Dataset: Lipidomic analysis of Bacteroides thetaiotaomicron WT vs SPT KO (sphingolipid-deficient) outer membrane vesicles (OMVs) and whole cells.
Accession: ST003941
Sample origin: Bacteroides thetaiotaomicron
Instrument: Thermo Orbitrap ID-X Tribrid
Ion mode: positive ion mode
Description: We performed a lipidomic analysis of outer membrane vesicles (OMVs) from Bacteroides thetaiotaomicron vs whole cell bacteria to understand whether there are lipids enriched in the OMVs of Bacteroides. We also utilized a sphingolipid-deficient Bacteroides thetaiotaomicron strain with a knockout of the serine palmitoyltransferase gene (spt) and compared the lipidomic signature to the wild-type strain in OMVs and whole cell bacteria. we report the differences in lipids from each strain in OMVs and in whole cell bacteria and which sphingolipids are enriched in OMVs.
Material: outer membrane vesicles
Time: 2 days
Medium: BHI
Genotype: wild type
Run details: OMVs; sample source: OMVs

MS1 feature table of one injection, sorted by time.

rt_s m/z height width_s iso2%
265 392.314 1.3e5 3 -
265 525.267 9.4e4 2 -
265 282.279 8.6e4 3 -
265 321.204 7.0e4 9 -
265 560.380 2.6e5 3 -
265 604.406 2.4e5 3 8
265 520.312 1.1e5 2 -
265 326.378 8.1e4 2 -
265 281.211 7.6e4 7 -
265 281.295 7.2e4 2 -
265 736.484 5.7e4 3 -
265 256.300 5.3e4 2 -
265 648.432 1.8e5 3 8
265 285.242 1.3e5 4 -
265 692.458 1.1e5 3 -
265 297.082 1.0e5 2 -
265 297.046 7.2e4 3 -
265 371.101 5.8e4 2 -
265 307.224 5.7e4 3 -
266 314.305 1.9e5 4 -
266 305.295 7.1e4 3 -
266 223.064 5.5e4 2 -
267 336.287 3.4e5 2 -
267 294.240 2.4e5 4 -
267 272.295 2.1e5 3 -
267 452.870 1.2e5 8 -
267 450.873 6.4e4 7 -
267 272.258 2.7e5 4 -
267 454.867 9.7e4 7 -
267 294.277 6.3e4 2 -
268 402.358 2.3e5 3 -
268 305.269 1.3e5 3 -
268 349.295 1.5e5 3 -
268 708.364 1.2e5 2 -
268 366.322 9.2e4 3 -
268 456.209 8.3e4 3 -
268 462.237 7.6e4 8 -
268 542.427 7.2e4 4 -
268 613.078 6.8e4 4 -
268 425.167 5.8e4 3 -
268 586.453 5.4e4 5 -
269 433.133 3.6e5 3 -
269 349.181 3.6e5 2 -
269 429.198 3.5e5 3 -
269 397.172 2.8e5 3 -
269 501.121 2.1e5 3 -
269 447.149 2.1e5 3 -
269 577.107 1.9e5 3 -
269 713.320 1.7e5 2 -
269 515.136 1.7e5 3 -
269 415.183 1.5e5 3 -
269 454.374 1.4e5 3 -
269 457.193 1.3e5 3 -
269 563.091 1.3e5 3 -
269 697.355 1.2e5 2 -
269 498.400 1.2e5 3 -
269 410.324 1.1e5 2 -
269 410.348 1.1e5 4 -
269 439.150 1.1e5 3 -
269 781.307 1.0e5 2 -
269 591.123 9.3e4 3 -
269 424.183 9.1e4 2 -
269 583.124 8.8e4 3 -
269 443.305 8.5e4 2 -
269 719.336 8.1e4 2 -
269 270.243 7.9e4 2 -
269 745.346 7.3e4 2 -
269 681.066 6.7e4 4 -
269 495.104 6.3e4 3 -
269 857.292 6.1e4 2 -
269 393.321 5.6e4 2 -
269 885.266 5.1e4 2 -
269 451.144 5.1e4 3 -
269 400.379 1.6e5 2 -
269 465.160 1.2e5 3 -
269 527.130 1.2e5 3 -
269 605.080 1.2e5 3 -
269 619.095 1.1e5 3 -
269 569.108 9.8e4 3 -
269 541.146 7.9e4 3 -
269 546.375 6.9e4 7 -
269 599.063 6.9e4 4 -
269 509.119 6.9e4 3 -
269 568.388 5.4e4 2 -
269 260.222 5.4e4 54 -
269 447.209 5.3e4 3 -
269 529.152 5.2e4 3 -
269 269.295 5.2e4 2 -
269 738.442 6.0e4 2 -
269 441.216 5.1e4 8 -
270 524.361 8.0e4 3 -
270 228.232 2.7e5 3 -
270 480.335 1.8e5 3 -
270 502.349 9.5e4 4 -
270 352.246 7.0e4 2 -
270 321.240 6.3e4 4 -
271 898.610 2.5e5 3 16
271 458.323 1.8e5 4 -
271 313.274 1.5e5 5 -
271 942.636 1.1e5 3 -
